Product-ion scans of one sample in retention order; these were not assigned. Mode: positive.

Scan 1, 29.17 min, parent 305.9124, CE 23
60.7913 94
72.2103 89
102.6051 100
107.0392 90
110.1747 99
117.0514 97
121.3333 86
138.7038 97
289.8219 95

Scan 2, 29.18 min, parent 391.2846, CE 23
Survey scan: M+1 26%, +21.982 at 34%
88.9783 100
116.1489 64
125.9228 72
201.9090 72
256.7743 74
344.7127 79

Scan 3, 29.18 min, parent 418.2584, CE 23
81.0048 100
90.0746 88
131.1012 90
332.0047 86

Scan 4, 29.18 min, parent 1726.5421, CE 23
176.1490 100
307.0010 79
655.5941 71
688.4554 71
743.0992 81
759.0165 86
774.7486 81
814.0567 83
1425.9337 84
1676.1080 74

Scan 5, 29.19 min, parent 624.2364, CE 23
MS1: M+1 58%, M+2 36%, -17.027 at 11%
199.8349 64
219.0721 78
295.1031 100
333.9189 65
538.6075 74

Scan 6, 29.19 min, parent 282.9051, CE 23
55.4023 80
58.3733 86
69.4235 81
70.2373 73
75.5636 94
92.3817 88
184.3898 100
193.3375 78
259.3719 83
270.7771 76

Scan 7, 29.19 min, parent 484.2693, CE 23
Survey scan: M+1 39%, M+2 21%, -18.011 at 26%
59.0328 70
61.0385 74
197.1689 74
202.0867 95
266.7269 78
301.9912 71
334.4106 71
349.9047 74
352.8875 80
484.2753 100

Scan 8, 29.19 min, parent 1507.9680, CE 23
164.4070 82
174.2204 76
317.7061 100
446.8571 77
485.9636 80
593.6700 80
742.9344 75
831.6511 82
891.2823 76
1408.9747 92

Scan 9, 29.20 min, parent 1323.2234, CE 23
207.1084 87
262.2193 88
264.9861 87
322.2268 84
402.7372 86
437.5146 89
508.0822 84
773.9272 90
788.1760 100
833.3395 100

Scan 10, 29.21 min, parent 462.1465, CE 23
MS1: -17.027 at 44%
55.9962 88
76.8930 100
92.9771 86
119.0431 83
137.8885 87
212.0564 85
214.0661 79
275.2836 81

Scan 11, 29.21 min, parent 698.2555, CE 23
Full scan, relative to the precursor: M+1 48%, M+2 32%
149.1758 63
221.0853 70
239.0955 76
260.7227 79
295.1032 100
345.3086 78
369.1221 82
447.7933 79
450.4979 68
517.6686 75

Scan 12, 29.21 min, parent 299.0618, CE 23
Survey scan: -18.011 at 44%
117.0521 84
128.8362 100
233.0650 98

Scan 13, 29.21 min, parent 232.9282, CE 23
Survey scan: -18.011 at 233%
54.0697 50
57.0508 50
74.8808 52
202.0655 100

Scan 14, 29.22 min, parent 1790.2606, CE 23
188.8873 97
341.2621 100

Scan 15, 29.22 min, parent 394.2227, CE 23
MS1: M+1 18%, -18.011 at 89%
72.0444 81
120.8539 82
357.0030 100
375.1560 84

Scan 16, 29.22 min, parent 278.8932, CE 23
70.0973 61
144.9651 57
202.0656 100
274.6985 58

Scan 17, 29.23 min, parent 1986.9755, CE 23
169.8631 79
197.7335 82
211.3422 92
211.5594 70
483.8058 83
1074.7709 79
1281.6073 88
1607.2949 100

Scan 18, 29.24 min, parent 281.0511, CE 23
73.9725 47
171.1795 55
206.7600 47
281.0504 100

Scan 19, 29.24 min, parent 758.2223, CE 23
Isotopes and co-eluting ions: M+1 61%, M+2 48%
221.0852 14
225.0428 13
239.0947 22
281.0509 21
299.0616 100
355.0701 38
359.0280 44
415.0363 29
429.0889 47
503.1074 53

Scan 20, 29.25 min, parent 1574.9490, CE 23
153.2010 63
172.4989 81
191.6417 59
265.6848 68
429.3563 100
461.6419 67
677.5103 69
1056.1918 70

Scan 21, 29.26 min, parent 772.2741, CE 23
80.9481 41
134.0534 22
203.0850 100
216.0070 21
221.0856 30
318.7447 21
369.1217 28
439.1502 21
665.4089 21

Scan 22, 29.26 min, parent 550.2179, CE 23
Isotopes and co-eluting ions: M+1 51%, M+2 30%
87.0272 21
203.0853 100
297.8068 19
471.8602 20
522.9801 20

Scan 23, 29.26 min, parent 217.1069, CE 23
51.0233 19
77.9258 24
82.0856 21
217.1068 100

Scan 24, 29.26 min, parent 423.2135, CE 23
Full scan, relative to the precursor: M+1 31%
92.9508 10
191.9209 9
199.0845 10
224.2316 9
225.8859 10
246.9463 10
320.8314 10
331.0294 9
332.2954 10
423.2143 100

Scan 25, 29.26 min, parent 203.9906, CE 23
87.8641 13
203.9905 100

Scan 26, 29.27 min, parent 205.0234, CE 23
88.9783 19
134.9713 15
205.0229 100

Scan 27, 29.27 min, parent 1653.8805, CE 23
435.0831 98
583.5732 85
658.4642 97
661.9477 91
1047.0034 96
1148.6707 100
1495.7947 93
1511.8195 95

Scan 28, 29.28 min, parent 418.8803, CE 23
52.9987 89
59.0697 76
79.9904 86
83.8793 80
98.0581 91
103.0991 82
177.0902 82
190.9779 96
282.7513 100
313.3606 86

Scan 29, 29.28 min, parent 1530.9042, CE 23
202.0889 100
245.8979 58
257.0229 59
313.4851 65
380.8260 60
644.6741 69
1089.3658 59
1150.2140 62
1362.8982 62
1406.0391 61

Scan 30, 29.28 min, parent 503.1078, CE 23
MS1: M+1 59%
72.0370 17
149.0447 27
154.0217 17
167.0551 20
281.0507 25
299.0617 100
376.3795 18
415.0372 39
485.4570 16
503.1057 18

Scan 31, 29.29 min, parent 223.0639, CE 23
62.9771 16
107.9203 16
164.1318 16
223.0637 100

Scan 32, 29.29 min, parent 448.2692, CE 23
145.8668 100
171.0583 95
219.1135 81
402.1198 88

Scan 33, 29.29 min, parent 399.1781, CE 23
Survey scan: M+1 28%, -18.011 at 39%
81.8808 2
92.9726 2
96.0162 2
108.0760 2
399.1776 100

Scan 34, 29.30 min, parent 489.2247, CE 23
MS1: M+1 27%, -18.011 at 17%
73.0500 7
97.9960 8
363.4158 8
389.4732 7
418.9974 9
489.2253 100

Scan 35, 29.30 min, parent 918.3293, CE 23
120.8125 81
148.7653 86
155.8465 80
188.1064 72
245.4187 76
311.4319 77
784.6347 100

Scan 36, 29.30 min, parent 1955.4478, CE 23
191.4700 82
288.1268 79
357.5449 79
565.9472 76
706.2156 86
1285.5511 92
1425.9078 100

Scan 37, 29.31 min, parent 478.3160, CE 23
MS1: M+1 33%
54.9860 80
68.8918 73
94.1201 85
120.1077 80
136.0522 79
273.0332 76
331.2314 100
365.2346 86

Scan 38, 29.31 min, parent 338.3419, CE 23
51.0715 33
80.8927 33
81.9426 33
88.9781 33
167.9463 31
218.0947 43
281.1172 34
301.9059 32
338.3428 100

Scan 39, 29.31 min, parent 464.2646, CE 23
108.9372 84
153.9102 78
180.8390 96
191.8745 81
279.3471 84
327.7673 79
385.8485 86
395.1411 80
395.9588 82
409.7825 100

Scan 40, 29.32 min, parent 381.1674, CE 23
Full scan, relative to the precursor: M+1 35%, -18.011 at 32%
97.9100 6
106.9590 7
151.0427 8
211.8954 7
308.7173 6
329.0033 7
368.8455 7
381.1671 100

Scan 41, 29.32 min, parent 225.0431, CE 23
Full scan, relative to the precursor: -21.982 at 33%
50.9695 34
197.0976 42
220.1732 36
225.0432 100

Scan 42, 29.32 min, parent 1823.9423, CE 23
323.4603 94
336.0977 82
436.5686 85
621.7981 81
815.0038 80
1811.6375 100

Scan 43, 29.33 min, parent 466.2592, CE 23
83.0970 99
133.0883 100
152.0646 99
184.0570 97
184.8061 92
292.3511 95

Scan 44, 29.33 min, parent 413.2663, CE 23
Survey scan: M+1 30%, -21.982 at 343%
59.5776 13
59.8475 12
65.7240 12
78.8319 14
90.3654 14
164.3561 15
179.5599 14
301.5343 13
382.0855 12
413.2661 100

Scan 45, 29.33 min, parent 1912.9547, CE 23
161.4842 90
197.3111 88
273.6976 81
471.9477 100
847.7403 84
894.2286 78
1571.2222 100

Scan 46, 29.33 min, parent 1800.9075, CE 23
168.7215 71
183.6743 81
233.3431 84
269.8700 78
300.5784 75
365.9984 78
649.1509 83
1121.1534 86
1779.9080 100

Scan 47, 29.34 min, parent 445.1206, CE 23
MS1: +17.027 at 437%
77.0141 85
84.9795 86
115.9052 94
177.7892 100
207.9813 85
264.0858 92

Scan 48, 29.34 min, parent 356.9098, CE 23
58.0650 100
92.0200 86
139.8544 86
247.8862 89
321.7343 93

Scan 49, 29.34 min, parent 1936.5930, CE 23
155.4302 80
189.5217 79
266.4510 85
473.6796 78
514.3524 79
516.4686 78
662.4428 89
1153.7439 82
1282.4385 100
1431.5959 86

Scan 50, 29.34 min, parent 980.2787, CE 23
208.0364 73
288.0831 67
308.8390 100
355.0697 87
754.1116 75
878.2792 77

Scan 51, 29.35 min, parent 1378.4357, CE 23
164.0372 78
196.8718 65
234.0471 76
374.8765 78
837.4763 79
1215.4689 76
1299.3572 79
1323.7693 76
1324.8773 100

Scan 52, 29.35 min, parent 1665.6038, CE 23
184.3733 70
482.3990 76
1439.1038 100

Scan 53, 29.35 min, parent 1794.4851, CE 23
269.7339 74
386.5401 81
448.2649 91
603.2005 90
914.1782 94
1270.3066 100
1576.1769 100

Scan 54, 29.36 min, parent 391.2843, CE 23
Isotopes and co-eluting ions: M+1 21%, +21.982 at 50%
80.9476 90
101.1243 83
191.0519 79
211.8696 84
340.9596 100

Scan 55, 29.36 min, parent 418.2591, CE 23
51.7340 88
54.2511 77
69.2464 81
74.5664 90
90.9765 100
91.7423 84
99.7149 89
116.2046 87
350.8931 99
408.1311 91

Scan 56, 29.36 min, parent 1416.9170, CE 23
201.9228 83
234.9686 86
320.1465 80
427.6974 74
431.1555 80
482.1656 74
864.7239 100
1105.2777 80

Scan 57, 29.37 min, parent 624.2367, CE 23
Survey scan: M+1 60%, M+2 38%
112.1140 88
211.2198 78
295.1038 100
553.6387 77

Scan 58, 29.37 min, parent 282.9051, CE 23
70.2894 100
78.3896 84
84.3582 91
92.2286 85
116.7312 78
124.1801 78
125.5172 87
151.5322 79
230.0765 93
240.8715 78

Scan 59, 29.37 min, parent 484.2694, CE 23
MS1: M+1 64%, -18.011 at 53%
115.0179 45
203.9036 44
256.0884 40
406.8589 43
484.2748 100

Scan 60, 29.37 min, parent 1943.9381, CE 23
172.2034 95
205.9072 87
241.9737 91
433.5880 95
517.8121 100
539.5316 85
600.8221 88
602.5934 88
769.8582 86
818.7075 85

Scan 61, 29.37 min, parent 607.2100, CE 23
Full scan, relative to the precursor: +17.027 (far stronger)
221.2696 90
283.1567 83
287.1256 96
428.3576 100
469.9008 98

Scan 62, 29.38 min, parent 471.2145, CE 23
68.9912 50
80.9508 43
84.8897 49
85.8837 49
374.7105 45
402.9254 49
471.2124 100

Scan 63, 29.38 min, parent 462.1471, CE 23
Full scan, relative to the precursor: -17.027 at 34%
59.8736 86
74.4642 80
80.3957 83
337.1990 86
352.8692 81
377.5664 93
422.5738 78
447.4783 100

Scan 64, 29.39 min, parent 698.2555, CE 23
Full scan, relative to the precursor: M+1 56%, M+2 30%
107.9666 27
204.1914 29
221.0840 28
239.0946 49
246.2144 27
295.1038 39
299.0644 30
369.1216 100
549.7246 25

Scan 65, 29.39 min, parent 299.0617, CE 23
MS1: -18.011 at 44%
81.8959 78
231.2927 72
299.0624 100

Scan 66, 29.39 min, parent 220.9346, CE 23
87.0528 15
89.0030 16
90.9767 100
103.0558 14
140.0758 14

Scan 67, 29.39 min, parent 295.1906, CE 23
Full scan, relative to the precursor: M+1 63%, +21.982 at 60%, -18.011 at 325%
65.9947 74
93.0401 78
116.8379 67
163.9424 85
164.9205 100
192.8316 82
295.1906 90

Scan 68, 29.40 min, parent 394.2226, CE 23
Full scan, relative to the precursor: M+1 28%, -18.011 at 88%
88.9779 100
101.8691 82
285.0428 88
329.2419 89
344.0183 93

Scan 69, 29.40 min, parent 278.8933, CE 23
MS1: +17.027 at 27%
102.8614 90
180.9367 100

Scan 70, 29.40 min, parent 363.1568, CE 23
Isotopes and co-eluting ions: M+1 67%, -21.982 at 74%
226.7449 19
233.0532 33
256.0320 15
363.1562 100

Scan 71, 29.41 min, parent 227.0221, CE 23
70.0114 95
75.0437 93
135.0826 100
203.9530 94

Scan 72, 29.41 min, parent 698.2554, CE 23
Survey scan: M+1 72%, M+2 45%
153.0176 82
209.7754 91
234.8246 93
242.0940 100

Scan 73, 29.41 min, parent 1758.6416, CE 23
204.2742 90
239.8065 84
259.7938 77
269.8047 83
520.8104 78
526.8926 79
529.7653 80
667.4808 96
1508.7928 100

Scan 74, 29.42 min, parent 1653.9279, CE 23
202.0889 100
297.5884 65
340.4675 60
455.9204 57
510.5756 57
637.1382 59
690.8076 56
904.9706 56
1093.7935 70
1520.7268 63

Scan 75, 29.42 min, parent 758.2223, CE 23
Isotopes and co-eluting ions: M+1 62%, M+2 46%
221.0848 10
239.0949 22
281.0515 29
299.0616 100
341.0188 14
355.0702 49
359.0279 36
415.0360 41
429.0886 60
503.1074 64

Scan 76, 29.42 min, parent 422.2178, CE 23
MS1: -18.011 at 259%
56.0280 81
113.1351 84
309.0252 100
401.6696 94

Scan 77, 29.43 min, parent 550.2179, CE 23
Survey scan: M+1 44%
62.0000 88
96.1057 85
125.1455 90
205.0235 88
295.1351 95
383.0305 100
511.1718 86

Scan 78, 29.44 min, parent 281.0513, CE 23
53.2347 57
85.1498 47
112.3039 53
143.5220 57
201.8769 53
235.4591 52
281.0517 100

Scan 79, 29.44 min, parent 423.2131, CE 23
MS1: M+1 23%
60.0739 8
63.8994 8
91.9924 8
176.0136 8
195.8820 7
358.9850 10
423.2141 100

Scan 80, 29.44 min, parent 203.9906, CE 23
54.9379 16
54.9959 15
203.9906 100

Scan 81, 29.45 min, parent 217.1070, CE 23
132.8598 17
139.9477 18
180.9678 20
217.1068 100

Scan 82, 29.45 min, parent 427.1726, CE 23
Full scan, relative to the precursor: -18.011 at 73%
72.0400 17
103.9813 20
201.0896 17
217.2220 17
336.8878 17
371.0723 20
427.1717 100

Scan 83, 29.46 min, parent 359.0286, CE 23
52.2299 93
55.9592 98
64.8495 82
94.2697 90
105.6077 83
157.3588 100
166.2569 96
255.4863 98
337.4203 99
353.9545 84

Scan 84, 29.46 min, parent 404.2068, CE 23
62.1532 96
122.8167 94
128.6843 100
185.5062 97
206.0867 96
210.1206 98
279.6798 96
361.3665 99

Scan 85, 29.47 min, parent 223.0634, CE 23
63.4028 13
63.8327 12
71.2319 13
76.5817 13
92.2881 13
100.2117 13
103.0238 13
113.0411 13
114.5976 13
223.0637 100

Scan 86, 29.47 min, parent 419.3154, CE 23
128.1362 85
175.0466 85
195.2029 87
215.0200 95
267.2824 85
268.8938 89
299.9465 97
315.8952 100
321.0735 87
386.0354 93

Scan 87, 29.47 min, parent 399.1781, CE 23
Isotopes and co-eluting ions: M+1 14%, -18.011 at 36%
69.9688 3
70.9609 2
85.0203 2
199.9763 3
244.7218 3
290.0478 3
399.1777 100

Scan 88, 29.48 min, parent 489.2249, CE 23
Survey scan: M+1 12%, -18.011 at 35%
106.1263 5
234.2276 5
323.7190 6
474.5087 6
489.2253 100

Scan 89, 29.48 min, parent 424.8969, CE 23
72.8921 59
84.0789 57
111.9808 62
162.1953 55
180.1525 55
202.0656 100
284.3443 59
417.2425 61

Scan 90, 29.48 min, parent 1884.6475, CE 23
179.7771 89
182.1712 89
260.0762 85
423.7281 92
527.0911 88
834.8031 91
1073.9552 100
1142.7665 94
1250.6179 98

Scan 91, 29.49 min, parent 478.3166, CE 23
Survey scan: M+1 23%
56.9618 50
61.9849 49
177.7937 44
194.0713 50
202.0655 100

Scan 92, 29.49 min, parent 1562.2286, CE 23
237.4005 100
277.3696 89
350.9549 81
398.0936 94
487.6138 99
581.9852 79
613.3871 98
654.2945 78
661.5986 84

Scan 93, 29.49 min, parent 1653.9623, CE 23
195.9480 94
848.4961 98
873.6111 100

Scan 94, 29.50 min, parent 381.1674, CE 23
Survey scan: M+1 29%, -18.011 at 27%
203.0851 28
206.2469 5
237.7464 7
347.4066 6
381.1675 100

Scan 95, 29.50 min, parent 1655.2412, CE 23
157.4042 84
224.1000 82
271.5272 80
345.2679 100
385.2611 92
426.5787 92
446.0089 90
604.6483 82
752.2392 89
945.5017 88

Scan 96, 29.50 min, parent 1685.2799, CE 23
170.5024 80
279.8694 89
434.6449 94
667.5002 98
1297.3766 100

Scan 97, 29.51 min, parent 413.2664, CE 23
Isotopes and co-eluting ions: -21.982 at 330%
59.4175 21
62.1035 16
77.9490 17
90.2773 18
115.1401 16
130.4413 17
180.2654 20
413.2657 100

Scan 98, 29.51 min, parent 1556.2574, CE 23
161.5103 78
190.7416 78
346.6351 85
383.8397 83
1512.1560 100

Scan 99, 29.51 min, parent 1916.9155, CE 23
378.3261 74
704.2381 86
901.5160 73
925.6488 71
1199.9491 100

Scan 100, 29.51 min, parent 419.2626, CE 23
54.6297 55
67.4737 67
75.7786 63
202.0656 100
388.3814 69

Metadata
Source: Homo sapiens
Acquired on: Thermo Orbitrap Exploris 240
Preparation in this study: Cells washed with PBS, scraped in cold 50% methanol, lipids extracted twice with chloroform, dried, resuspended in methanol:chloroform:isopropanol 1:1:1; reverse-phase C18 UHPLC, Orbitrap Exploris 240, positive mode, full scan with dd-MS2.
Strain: HFF-hTERT fibroblasts
Treatment: mock infection
Material: cultured fibroblast cells
Time: 72 hours post infection
This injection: infection status: Uninfected
Study: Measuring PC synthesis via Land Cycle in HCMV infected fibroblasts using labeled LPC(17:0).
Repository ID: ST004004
